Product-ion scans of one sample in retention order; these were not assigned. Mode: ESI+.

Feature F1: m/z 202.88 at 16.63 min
184.93 999
202.88 329
54.83 245
155.07 202
172.98 143
130.21 127
85.60 121
92.52 118
117.32 115
174.01 102
103.43 93
77.61 78
130.95 62
130.23 43

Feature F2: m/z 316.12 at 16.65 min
316.12 999
130.23 327
159.05 302
171.99 289
185.95 234
123.34 99
199.92 99
146.12 91
194.93 83
120.29 78
197.91 77
160.05 74
156.08 71
99.45 68
144.12 67
158.09 54
71.74 51
144.15 51
263.34 49
116.36 44
158.05 42
171.97 42
274.92 42
95.44 38
172.99 38
162.03 36
131.23 35
168.02 33
52.75 29
212.69 28
117.32 26
298.05 23

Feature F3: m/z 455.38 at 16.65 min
313.16 999
62.79 314
57.84 280
314.16 201
155.02 198
197.87 137
72.69 131
83.63 125
71.74 119
172.94 100
215.84 94
239.98 91
372.46 91
140.25 88
67.74 85
124.23 82
252.58 82
282.06 82
238.98 76
288.77 73
315.17 70
91.53 58
102.46 58
254.65 55
314.64 52
394.67 49
58.22 43

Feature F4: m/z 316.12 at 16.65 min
316.12 999
159.05 485
171.99 165
130.23 142
185.95 114
158.05 106
162.02 92
160.05 79
144.12 46
116.32 41
120.29 36
186.95 36
131.23 35
187.92 29
145.12 27
115.33 26
68.70 23
316.15 21
229.87 20
174.97 19
182.94 19
196.80 19
158.09 17
281.83 17
57.84 16
106.38 16
129.25 16
147.12 16
109.43 16
197.91 16
316.39 16
105.39 15
65.75 13
132.23 12
173.00 12
183.94 10

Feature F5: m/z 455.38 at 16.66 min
313.15 999
314.16 273
215.84 127
55.84 123
62.79 101
155.02 80
238.98 71
142.11 68
148.11 67
69.74 63
89.55 60
71.74 59
124.23 59
124.22 52
156.96 51
57.81 47
282.06 47
220.99 45
299.09 45
57.84 44
108.31 43
139.25 43
266.68 43
113.19 41
175.94 40
315.17 39
253.81 37
73.70 33
111.35 33
124.25 33
239.98 31
398.78 31
143.06 29
157.10 28
197.87 25
283.06 25

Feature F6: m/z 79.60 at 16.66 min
64.71 999
79.60 286
65.70 145
79.57 90

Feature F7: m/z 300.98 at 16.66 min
300.98 999
244.82 235
170.93 187
299.18 184
182.84 144
164.87 138
130.23 120
133.23 117
284.83 114
158.06 99
160.05 87
113.32 81
245.82 69
301.08 63
137.04 60
128.24 57
245.96 48
217.49 45

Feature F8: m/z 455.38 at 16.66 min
313.16 999
314.16 178
57.84 162
62.79 135
282.06 110
71.74 84
215.84 74
142.11 70
283.07 70
99.40 69
172.94 61
109.43 59
67.74 56
175.97 52
239.98 50
275.42 46
124.23 45
45.91 36
220.99 35
81.63 32
85.63 32
57.81 29
455.38 28
97.53 27
69.74 26
329.09 26
455.22 26
196.94 25
143.22 25
159.02 25
238.99 24
143.11 22
197.87 22
152.09 21
279.91 18
363.38 16

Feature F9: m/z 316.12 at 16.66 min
316.12 999
159.05 579
185.95 199
158.05 183
172.00 126
130.23 104
116.32 67
162.02 54
144.12 42
298.04 37
103.43 35
57.84 33
120.29 31
160.05 28
63.71 19
117.32 19
90.54 18
315.90 18
55.85 17
131.23 16
71.74 15
121.28 15
187.92 14
145.12 14
169.99 14
120.30 13
163.02 13
290.47 13
316.08 13
106.39 12
174.97 12
183.95 12
156.08 12
89.53 11
159.07 11
228.84 11

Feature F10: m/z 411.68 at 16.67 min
411.68 999
87.61 178
58.84 152
318.77 143
86.62 123
104.47 117
382.67 117
262.80 114
153.12 110
371.40 104
84.58 101
214.91 101
200.01 81
294.05 81
240.66 78
130.33 75
135.14 75
156.95 75
307.11 65

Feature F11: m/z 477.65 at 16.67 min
434.06 999
313.15 190
415.86 167
121.20 106
435.08 92
57.84 90
477.65 86
85.59 61
125.30 59
146.06 58
163.96 53
372.34 49
199.90 47
416.87 47
460.42 41
171.07 40
83.49 38
348.34 37
429.85 35
436.09 35
475.65 32
84.58 29
85.63 28
194.83 28
300.98 26
431.86 24
434.27 22
330.32 21
351.20 21
249.71 16

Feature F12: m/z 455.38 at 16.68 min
313.16 999
62.79 253
314.16 199
282.06 151
57.84 132
215.84 101
155.02 99
142.12 70
71.74 67
99.39 52
283.07 44
197.87 44
55.84 43
85.63 39
95.53 30
57.81 30
315.17 27
63.79 25
238.98 25
172.94 21
113.43 14
67.74 13
58.80 12
179.07 12
111.43 12
256.99 12
284.07 11
111.32 11
126.33 10
181.04 10
97.53 10
169.13 10

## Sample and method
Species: Pseudomonas aeruginosa
Instrument: timsTOF Pro
Sample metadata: time: grown to OD600 about 2; extract: methanol; material: bacterial cell pellet; medium: LB medium; strain: isolate MHH16050; method: reversed-phase C18 LC-MS, ESI positive, timsTOF Pro
Data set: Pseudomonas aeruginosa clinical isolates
